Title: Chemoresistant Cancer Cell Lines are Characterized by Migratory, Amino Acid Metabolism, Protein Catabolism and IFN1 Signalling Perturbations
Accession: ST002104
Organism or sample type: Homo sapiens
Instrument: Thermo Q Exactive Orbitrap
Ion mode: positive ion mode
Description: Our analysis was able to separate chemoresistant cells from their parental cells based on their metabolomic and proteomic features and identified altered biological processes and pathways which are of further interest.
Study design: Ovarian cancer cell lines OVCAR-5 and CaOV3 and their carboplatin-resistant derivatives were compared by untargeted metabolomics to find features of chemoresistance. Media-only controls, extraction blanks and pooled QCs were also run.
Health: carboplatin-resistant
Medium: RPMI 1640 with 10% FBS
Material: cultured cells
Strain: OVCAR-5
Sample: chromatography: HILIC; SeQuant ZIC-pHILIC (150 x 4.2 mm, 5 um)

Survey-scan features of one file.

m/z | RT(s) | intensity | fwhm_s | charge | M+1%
153.8595 | 297 | 7.7e5 | 138 | - | -
615.4030 | 297 | 3.6e6 | 20 | 1 | 37
467.1962 | 297 | 1.0e6 | 12 | - | -
146.9645 | 299 | 1.1e6 | 14 | - | -
106.0863 | 299 | 1.0e6 | 66 | - | -
196.0968 | 299 | 7.5e5 | 39 | - | -
206.0845 | 299 | 6.4e5 | 21 | - | -
396.2181 | 299 | 5.5e5 | 19 | - | -
144.9624 | 300 | 3.5e6 | 12 | - | -
195.1227 | 300 | 3.0e6 | 12 | - | -
172.1162 | 300 | 1.0e6 | 36 | - | -
128.0708 | 301 | 3.4e6 | 15 | - | -
145.0263 | 301 | 1.5e6 | 37 | - | -
164.9815 | 301 | 6.9e5 | 71 | - | -
156.1386 | 301 | 6.6e5 | 45 | - | -
267.1451 | 302 | 1.2e6 | 16 | - | -
697.5263 | 302 | 9.5e5 | 16 | - | -
166.9803 | 302 | 6.3e5 | 9 | - | -
162.0584 | 303 | 3.2e6 | 15 | - | -
141.1136 | 303 | 3.0e6 | 77 | - | -
136.0756 | 303 | 2.1e6 | 37 | - | -
95.0604 | 303 | 1.0e6 | 81 | - | -
91.0543 | 303 | 9.4e5 | 8 | - | -
114.0550 | 303 | 9.1e5 | 14 | - | -
435.1548 | 303 | 8.6e5 | 23 | - | -
392.2875 | 303 | 5.5e5 | 46 | - | -
389.8122 | 304 | 8.8e5 | 20 | - | -
617.4066 | 304 | 5.5e5 | 15 | - | -
144.9728 | 305 | 3.5e6 | 23 | - | -
112.0870 | 305 | 3.3e6 | 79 | - | -
146.9681 | 305 | 1.7e6 | 30 | - | -
418.2909 | 305 | 1.5e6 | 21 | - | -
150.1124 | 305 | 7.5e5 | 41 | - | -
276.7279 | 305 | 6.7e5 | 21 | - | -
224.1282 | 306 | 1.0e6 | 24 | - | -
119.0896 | 306 | 6.0e5 | 15 | - | -
300.2896 | 307 | 9.7e5 | 42 | - | -
193.0949 | 307 | 6.5e5 | 40 | - | -
288.2897 | 307 | 5.5e5 | 17 | - | -
104.0707 | 307 | 1.7e6 | 54 | - | -
186.1238 | 307 | 1.3e6 | 52 | - | -
192.1384 | 307 | 1.0e6 | 101 | - | -
146.9326 | 307 | 7.3e5 | 109 | - | -
253.9905 | 307 | 7.0e5 | 38 | - | -
114.0957 | 307 | 5.8e5 | 14 | - | -
595.6389 | 307 | 5.7e5 | 9 | - | -
173.1284 | 307 | 5.5e5 | 11 | - | -
130.9665 | 308 | 2.3e6 | 88 | - | -
215.0354 | 308 | 1.8e6 | 73 | - | -
436.2339 | 308 | 1.4e6 | 39 | - | -
348.7725 | 308 | 1.3e6 | 27 | - | -
145.0058 | 309 | 1.9e6 | 5 | - | -
162.9844 | 309 | 1.1e6 | 66 | - | -
147.0251 | 309 | 6.8e5 | 25 | - | -
145.0297 | 310 | 1.8e6 | 47 | - | -
250.0509 | 312 | 1.1e6 | 45 | - | -
147.9774 | 313 | 2.2e6 | 107 | - | -
146.9681 | 313 | 1.9e6 | 8 | - | -
131.9616 | 313 | 9.6e5 | 74 | - | -
235.0804 | 313 | 9.0e5 | 16 | - | -
146.9996 | 315 | 1.7e6 | 16 | - | -
233.9539 | 315 | 7.7e5 | 4 | - | -
235.8883 | 315 | 6.9e5 | 21 | - | -
341.7636 | 315 | 6.4e5 | 12 | - | -
184.0607 | 315 | 6.0e5 | 15 | - | -
144.9594 | 316 | 2.5e6 | 5 | - | -
146.9571 | 316 | 1.1e6 | 6 | - | -
132.1019 | 317 | 1.3e6 | 89 | - | -
236.0728 | 317 | 6.6e5 | 12 | - | -
244.2012 | 320 | 7.5e5 | 19 | - | -
814.6306 | 320 | 6.6e5 | 15 | - | -
236.0730 | 324 | 7.3e5 | 11 | - | -
240.7938 | 325 | 5.9e5 | 6 | - | -
144.9595 | 327 | 2.2e6 | 5 | - | -
145.0079 | 327 | 1.1e6 | 5 | - | -
146.9348 | 327 | 7.6e5 | 77 | - | -
681.5185 | 327 | 6.1e5 | 8 | - | -
147.0270 | 328 | 8.4e5 | 97 | - | -
128.9534 | 328 | 9.0e5 | 14 | - | -
235.8883 | 329 | 7.3e5 | 15 | - | -
150.1124 | 329 | 6.4e5 | 12 | - | -
144.9631 | 330 | 1.8e6 | 15 | - | -
233.9338 | 330 | 8.3e5 | 9 | - | -
156.0767 | 330 | 5.6e5 | 15 | - | -
145.0045 | 331 | 1.8e6 | 16 | - | -
173.1283 | 331 | 7.1e5 | 22 | - | -
144.9731 | 332 | 2.8e6 | 10 | - | -
242.8805 | 332 | 1.8e6 | 66 | - | -
146.9680 | 332 | 1.7e6 | 11 | - | -
144.9339 | 333 | 1.4e6 | 36 | - | -
145.0268 | 334 | 1.7e6 | 60 | - | -
88.0756 | 334 | 5.9e5 | 36 | - | -
217.0333 | 336 | 1.0e6 | 57 | - | -
226.9127 | 336 | 7.0e5 | 26 | - | -
250.1182 | 336 | 5.9e5 | 6 | - | -
144.9374 | 337 | 1.7e6 | 109 | - | -
145.0309 | 337 | 1.3e6 | 33 | - | -
161.0792 | 338 | 1.2e6 | 35 | - | -
190.0534 | 338 | 1.6e6 | 17 | - | -
267.1451 | 338 | 1.2e6 | 21 | - | -
151.8615 | 338 | 1.1e6 | 47 | - | -
235.9377 | 338 | 9.4e5 | 5 | - | -
744.5910 | 338 | 7.9e5 | 15 | - | -
224.9143 | 338 | 7.9e5 | 51 | - | -
789.6162 | 338 | 6.4e5 | 20 | - | -
310.1298 | 338 | 5.8e5 | 43 | - | -
329.8450 | 338 | 5.5e5 | 17 | - | -
162.0584 | 339 | 3.4e6 | 19 | - | -
123.9644 | 339 | 2.7e6 | 89 | - | -
138.0662 | 339 | 1.2e6 | 51 | - | -
195.0845 | 340 | 2.1e6 | 17 | - | -
244.8785 | 340 | 2.1e6 | 77 | - | -
196.8840 | 340 | 2.0e6 | 109 | - | -
808.5822 | 341 | 7.1e5 | 20 | - | -
341.7639 | 342 | 6.8e5 | 15 | - | -
355.1123 | 342 | 6.5e5 | 22 | - | -
253.9904 | 342 | 6.3e5 | 28 | - | -
121.9581 | 343 | 6.8e5 | 78 | - | -
156.0767 | 343 | 5.8e5 | 18 | - | -
354.1195 | 344 | 1.7e6 | 56 | - | -
233.9391 | 344 | 1.1e6 | 46 | - | -
144.9664 | 345 | 3.5e6 | 7 | - | -
146.9924 | 345 | 2.2e6 | 113 | - | -
168.1228 | 345 | 1.7e6 | 24 | - | -
146.9641 | 345 | 1.4e6 | 10 | - | -
424.7417 | 345 | 6.5e5 | 14 | - | -
151.0967 | 346 | 2.7e6 | 26 | - | -
242.7921 | 346 | 8.0e5 | 83 | - | -
206.0844 | 346 | 5.8e5 | 23 | - | -
116.0707 | 346 | 5.5e5 | 25 | - | -
144.9603 | 348 | 1.8e6 | 6 | - | -
146.9961 | 348 | 1.4e6 | 57 | - | -
509.1854 | 348 | 5.8e5 | 15 | - | -
144.9976 | 348 | 3.0e6 | 87 | - | -
246.8761 | 348 | 9.6e5 | 33 | - | -
300.0925 | 348 | 8.1e5 | 39 | - | -
180.0657 | 349 | 1.7e6 | 29 | - | -
174.0218 | 349 | 7.6e5 | 28 | - | -
375.0983 | 350 | 2.3e6 | 52 | 1 | 34
212.8970 | 350 | 1.3e6 | 56 | - | -
130.1590 | 350 | 1.1e6 | 62 | - | -
144.1016 | 350 | 8.1e5 | 13 | - | -
176.0377 | 350 | 7.7e5 | 51 | - | -
295.0170 | 350 | 5.5e5 | 14 | - | -
146.9896 | 351 | 3.0e6 | 71 | - | -
210.8988 | 351 | 1.4e6 | 82 | - | -
360.0183 | 351 | 9.5e5 | 15 | - | -
114.0875 | 351 | 5.7e5 | 15 | - | -
136.0618 | 352 | 9.8e5 | 50 | - | -
130.0862 | 352 | 6.2e5 | 116 | - | -
146.9598 | 353 | 1.1e6 | 27 | - | -
643.6075 | 353 | 6.1e5 | 10 | - | -
356.0666 | 354 | 6.8e5 | 56 | - | -
146.9996 | 355 | 1.4e6 | 21 | - | -
422.7440 | 355 | 6.8e5 | 107 | - | -
299.1000 | 356 | 2.3e6 | 68 | - | -
148.0427 | 356 | 1.7e6 | 63 | - | -
145.0010 | 358 | 3.0e6 | 18 | - | -
211.1077 | 358 | 1.6e6 | 36 | - | -
814.6302 | 358 | 7.0e5 | 11 | - | -
240.7939 | 358 | 6.5e5 | 67 | - | -
285.8159 | 360 | 2.6e6 | 102 | - | -
145.0037 | 362 | 2.6e6 | 11 | - | -
145.8682 | 362 | 5.7e5 | 12 | - | -
233.9240 | 363 | 1.2e6 | 12 | - | -
233.9337 | 363 | 8.1e5 | 12 | - | -
144.9596 | 365 | 1.8e6 | 15 | - | -
235.9375 | 365 | 8.1e5 | 6 | - | -
326.8232 | 366 | 6.2e5 | 7 | - | -
331.7242 | 366 | 5.7e5 | 47 | - | -
316.2845 | 367 | 5.5e5 | 20 | - | -
279.1589 | 368 | 7.3e5 | 55 | - | -
808.5827 | 368 | 6.0e5 | 22 | - | -
333.8111 | 369 | 8.4e5 | 89 | - | -
615.4039 | 370 | 6.1e5 | 14 | - | -
144.9622 | 371 | 2.7e6 | 10 | - | -
146.9600 | 371 | 1.2e6 | 19 | - | -
376.7479 | 374 | 6.4e5 | 47 | - | -
232.1908 | 375 | 8.1e5 | 11 | - | -
501.7153 | 376 | 8.5e5 | 63 | - | -
146.9998 | 376 | 8.4e5 | 15 | - | -
289.2565 | 377 | 5.5e5 | 10 | - | -
418.7769 | 379 | 7.4e5 | 83 | - | -
772.6205 | 380 | 6.5e5 | 8 | - | -
244.7901 | 386 | 6.0e5 | 8 | - | -
288.2532 | 387 | 2.1e6 | 57 | 1 | 19
146.9638 | 387 | 6.7e5 | 9 | - | -
419.7729 | 388 | 1.2e6 | 61 | - | -
144.9342 | 389 | 7.8e5 | 38 | - | -
459.6860 | 389 | 6.2e5 | 26 | - | -
145.0289 | 392 | 9.9e5 | 40 | - | -
505.7120 | 394 | 1.7e6 | 61 | - | -
145.0011 | 394 | 1.5e6 | 16 | - | -
145.0043 | 395 | 1.6e6 | 9 | - | -
147.0028 | 395 | 6.9e5 | 15 | - | -
144.9667 | 396 | 1.6e6 | 16 | - | -
144.9649 | 397 | 2.2e6 | 16 | - | -
276.1956 | 397 | 2.0e6 | 75 | - | -
146.9962 | 397 | 8.8e5 | 9 | - | -
233.8756 | 397 | 6.2e5 | 7 | - | -
370.7524 | 399 | 1.7e6 | 64 | - | -
168.0688 | 399 | 7.1e5 | 8 | - | -
750.4057 | 399 | 6.3e5 | 21 | 1 | 62
372.7497 | 399 | 2.8e6 | 69 | - | -
463.6825 | 399 | 9.9e5 | 51 | - | -
507.7098 | 399 | 9.7e5 | 17 | - | -
260.2219 | 399 | 6.4e5 | 44 | - | -
257.1495 | 400 | 1.8e6 | 46 | - | -
316.2844 | 400 | 5.5e5 | 16 | - | -
775.5012 | 402 | 8.7e5 | 35 | - | -
596.6422 | 402 | 6.4e5 | 33 | - | -
461.6843 | 403 | 1.2e6 | 42 | - | -
336.1807 | 404 | 8.2e5 | 21 | - | -
300.0926 | 404 | 6.1e5 | 21 | - | -
145.0014 | 405 | 2.1e6 | 6 | - | -
400.2439 | 405 | 1.8e6 | 87 | - | -
374.7483 | 405 | 1.7e6 | 71 | - | -
146.9999 | 405 | 9.7e5 | 6 | - | -
277.1991 | 405 | 6.3e5 | 34 | - | -
405.1992 | 407 | 5.8e5 | 40 | - | -
682.5733 | 408 | 2.9e6 | 45 | - | -
680.5722 | 408 | 2.5e6 | 39 | - | -
412.7827 | 408 | 2.4e6 | 68 | - | -
678.5770 | 408 | 8.1e5 | 39 | - | -
365.2067 | 408 | 5.9e5 | 16 | - | -
597.6385 | 409 | 1.5e6 | 41 | - | -
684.5718 | 410 | 2.2e6 | 42 | - | -
508.7061 | 410 | 1.4e6 | 77 | - | -
772.6209 | 410 | 6.0e5 | 30 | - | -
383.2173 | 410 | 1.6e6 | 52 | - | -
313.1758 | 410 | 5.7e5 | 43 | - | -
589.6452 | 411 | 2.3e6 | 47 | - | -
773.5035 | 411 | 1.5e6 | 20 | - | -
594.6438 | 411 | 1.1e6 | 28 | - | -
144.9627 | 412 | 1.1e6 | 12 | - | -
769.5076 | 412 | 1.1e6 | 22 | - | -
606.1967 | 412 | 7.9e5 | 16 | - | -
145.0065 | 412 | 7.5e5 | 14 | - | -
860.4376 | 412 | 7.2e5 | 22 | - | -
331.2540 | 414 | 1.2e6 | 35 | - | -
592.6457 | 414 | 9.0e5 | 24 | - | -
679.5732 | 414 | 7.5e5 | 12 | - | -
864.4339 | 414 | 5.6e5 | 15 | - | -
241.1546 | 414 | 5.6e5 | 17 | - | -
176.0740 | 417 | 3.2e6 | 11 | - | -
771.5053 | 417 | 1.4e6 | 35 | - | -
515.2657 | 417 | 6.4e5 | 8 | - | -
195.1229 | 418 | 2.2e6 | 22 | - | -
276.7276 | 418 | 1.8e6 | 10 | - | -
686.5694 | 418 | 1.2e6 | 37 | - | -
370.7160 | 418 | 9.6e5 | 5 | - | -
862.4354 | 418 | 9.5e5 | 26 | - | -
703.5730 | 418 | 8.3e5 | 14 | - | -
693.1290 | 418 | 6.8e5 | 8 | - | -
244.1183 | 418 | 5.9e5 | 5 | - | -
724.5679 | 419 | 1.2e6 | 13 | - | -
604.1978 | 419 | 8.0e5 | 19 | - | -
695.1281 | 419 | 7.6e5 | 16 | - | -
351.2502 | 420 | 2.7e6 | 12 | 2 | 56
464.3349 | 420 | 1.1e6 | 8 | - | -
419.0560 | 420 | 1.0e6 | 5 | - | -
85.0640 | 420 | 6.4e5 | 6 | - | -
249.1572 | 420 | 6.4e5 | 5 | - | -
498.4016 | 420 | 1.8e6 | 13 | - | -
421.0546 | 420 | 1.2e6 | 5 | - | -
784.0604 | 420 | 1.1e6 | 7 | - | -
330.1236 | 420 | 9.2e5 | 6 | - | -
496.3402 | 420 | 7.5e5 | 12 | - | -
272.2333 | 421 | 3.5e6 | 6 | - | -
100.1124 | 421 | 2.0e6 | 9 | - | -
113.3347 | 421 | 1.3e6 | 11 | - | -
92.0584 | 421 | 5.8e5 | 26 | - | -
168.1231 | 422 | 3.1e6 | 6 | - | -
461.8576 | 422 | 2.6e6 | 5 | - | -
239.1389 | 422 | 2.0e6 | 16 | - | -
905.6764 | 422 | 1.6e6 | 5 | - | -
161.0710 | 422 | 1.5e6 | 5 | - | -
267.1454 | 422 | 1.5e6 | 6 | - | -
146.0598 | 423 | 3.1e6 | 3 | - | -
526.3732 | 423 | 2.6e6 | 5 | - | -
217.1071 | 423 | 2.4e6 | 4 | - | -
130.0863 | 423 | 2.2e6 | 9 | - | -
371.2650 | 423 | 2.2e6 | 3 | - | -
237.1346 | 423 | 2.1e6 | 4 | - | -
204.1232 | 423 | 1.9e6 | 5 | - | -
240.1231 | 423 | 1.9e6 | 4 | - | -
599.4013 | 424 | 3.3e6 | 85 | 1 | 43
184.0968 | 424 | 2.9e6 | 4 | - | -
211.1079 | 424 | 2.8e6 | 5 | - | -
150.0585 | 424 | 2.5e6 | 4 | - | -
321.1115 | 424 | 2.1e6 | 4 | - | -
124.0525 | 424 | 1.9e6 | 4 | - | -
91.0544 | 424 | 1.9e6 | 4 | - | -
380.1733 | 424 | 1.7e6 | 5 | - | -
190.1074 | 424 | 1.7e6 | 8 | - | -
247.1081 | 424 | 1.5e6 | 4 | - | -
172.0969 | 424 | 1.3e6 | 8 | - | -
239.1139 | 424 | 1.1e6 | 3 | - | -
509.1847 | 425 | 2.7e6 | 5 | - | -
131.0163 | 425 | 2.3e6 | 8 | - | -
227.6771 | 425 | 2.1e6 | 11 | - | -
139.0979 | 425 | 1.2e6 | 4 | - | -
402.0708 | 425 | 1.1e6 | 4 | - | -
142.0864 | 425 | 1.1e6 | 6 | - | -
102.0374 | 425 | 8.5e5 | 7 | - | -
248.1752 | 426 | 1.9e6 | 16 | - | -
178.0336 | 426 | 8.4e5 | 16 | - | -
146.0812 | 427 | 9.0e5 | 11 | - | -
412.7826 | 428 | 1.5e6 | 31 | - | -
116.0707 | 428 | 8.8e5 | 13 | - | -
206.0483 | 428 | 8.5e5 | 9 | - | -
178.0532 | 428 | 6.8e5 | 8 | - | -
326.8232 | 428 | 5.5e5 | 7 | - | -
104.0707 | 429 | 1.6e6 | 28 | - | -
758.5661 | 429 | 9.9e5 | 20 | - | -
746.6052 | 430 | 1.3e6 | 8 | - | -
718.5731 | 430 | 7.8e5 | 10 | - | -
242.7921 | 430 | 7.5e5 | 31 | - | -
233.8907 | 430 | 7.0e5 | 7 | - | -
240.7937 | 430 | 5.8e5 | 20 | - | -
579.9690 | 430 | 1.6e6 | 19 | - | -
178.0861 | 430 | 7.6e5 | 32 | - | -
478.1079 | 432 | 1.6e6 | 22 | - | -
180.0447 | 433 | 9.1e5 | 16 | - | -
146.9643 | 433 | 5.5e5 | 8 | - | -
160.0426 | 434 | 2.6e6 | 21 | - | -
732.5521 | 434 | 8.1e5 | 25 | - | -
581.9671 | 435 | 1.9e6 | 18 | 1 | 30
100.1121 | 435 | 8.2e5 | 25 | - | -
115.0503 | 435 | 7.2e5 | 16 | - | -
127.0390 | 436 | 3.3e6 | 19 | - | -
619.9871 | 436 | 1.2e6 | 16 | 1 | 62
788.6100 | 436 | 9.0e5 | 16 | - | -
621.9858 | 438 | 1.5e6 | 19 | 1 | 45
518.0440 | 438 | 1.0e6 | 18 | - | -
519.0389 | 438 | 7.3e5 | 13 | - | -
517.0400 | 439 | 1.1e6 | 17 | - | -
147.0763 | 441 | 9.0e5 | 12 | - | -
193.0724 | 441 | 6.1e5 | 16 | - | -
90.0914 | 441 | 7.0e5 | 25 | - | -
336.1807 | 441 | 5.7e5 | 10 | - | -
151.8616 | 443 | 9.4e5 | 176 | - | -
104.9589 | 443 | 7.5e5 | 32 | - | -
172.1163 | 443 | 6.7e5 | 32 | - | -
353.1383 | 443 | 6.4e5 | 10 | - | -
174.0584 | 444 | 2.5e6 | 22 | - | -
144.9613 | 444 | 2.3e6 | 11 | - | -
140.0820 | 444 | 8.3e5 | 15 | - | -
370.7532 | 445 | 1.1e6 | 29 | - | -
153.8596 | 445 | 8.3e5 | 44 | - | -
145.0046 | 446 | 2.5e6 | 6 | - | -
128.9535 | 446 | 6.2e5 | 25 | - | -
445.1654 | 447 | 5.9e5 | 21 | - | -
330.1235 | 448 | 1.7e6 | 17 | - | -
145.0303 | 448 | 1.2e6 | 38 | - | -
150.1125 | 448 | 8.7e5 | 21 | - | -
227.1873 | 448 | 7.7e5 | 14 | - | -
175.1193 | 448 | 6.9e5 | 5 | - | -
248.9751 | 449 | 1.3e6 | 15 | - | -
146.9647 | 449 | 7.3e5 | 10 | - | -
170.0734 | 449 | 6.4e5 | 4 | - | -
418.7766 | 449 | 6.0e5 | 19 | - | -
331.2542 | 450 | 9.7e5 | 9 | - | -
419.7725 | 450 | 7.6e5 | 27 | - | -
351.2502 | 451 | 9.0e5 | 21 | - | -
144.1023 | 451 | 6.6e5 | 5 | - | -
137.0711 | 451 | 6.1e5 | 15 | - | -
144.9977 | 452 | 2.3e6 | 37 | - | -
215.0354 | 452 | 1.5e6 | 19 | - | -
250.0508 | 452 | 1.5e6 | 24 | - | -
242.8805 | 452 | 9.9e5 | 17 | - | -
146.9961 | 452 | 9.8e5 | 24 | - | -
272.2332 | 452 | 6.3e5 | 27 | - | -
326.8286 | 452 | 5.6e5 | 27 | - | -
144.9633 | 453 | 2.9e6 | 11 | - | -
146.9682 | 453 | 1.5e6 | 51 | - | -
146.9595 | 453 | 1.2e6 | 8 | - | -
272.0779 | 453 | 7.6e5 | 11 | - | -
195.0766 | 453 | 7.4e5 | 14 | - | -
120.0556 | 453 | 6.9e5 | 9 | - | -
145.0045 | 454 | 1.9e6 | 5 | - | -
139.0502 | 454 | 1.6e6 | 20 | - | -
242.1132 | 454 | 1.1e6 | 16 | - | -
147.0036 | 454 | 9.2e5 | 7 | - | -
250.9732 | 454 | 8.3e5 | 17 | - | -
123.9549 | 454 | 5.5e5 | 12 | - | -
144.9346 | 455 | 1.3e6 | 34 | - | -
224.0586 | 455 | 6.3e5 | 25 | - | -
199.1445 | 455 | 5.7e5 | 9 | - | -
144.9727 | 456 | 3.1e6 | 52 | - | -
145.0074 | 456 | 7.8e5 | 12 | - | -
217.0334 | 456 | 7.4e5 | 21 | - | -
121.0396 | 456 | 6.2e5 | 9 | - | -
144.9601 | 458 | 1.8e6 | 17 | - | -
452.8932 | 459 | 8.7e5 | 15 | - | -
244.2634 | 461 | 1.2e6 | 56 | - | -
235.0805 | 461 | 7.3e5 | 32 | - | -
274.0549 | 461 | 1.8e6 | 11 | - | -
196.0777 | 461 | 1.6e6 | 13 | - | -
171.0778 | 461 | 8.8e5 | 17 | - | -
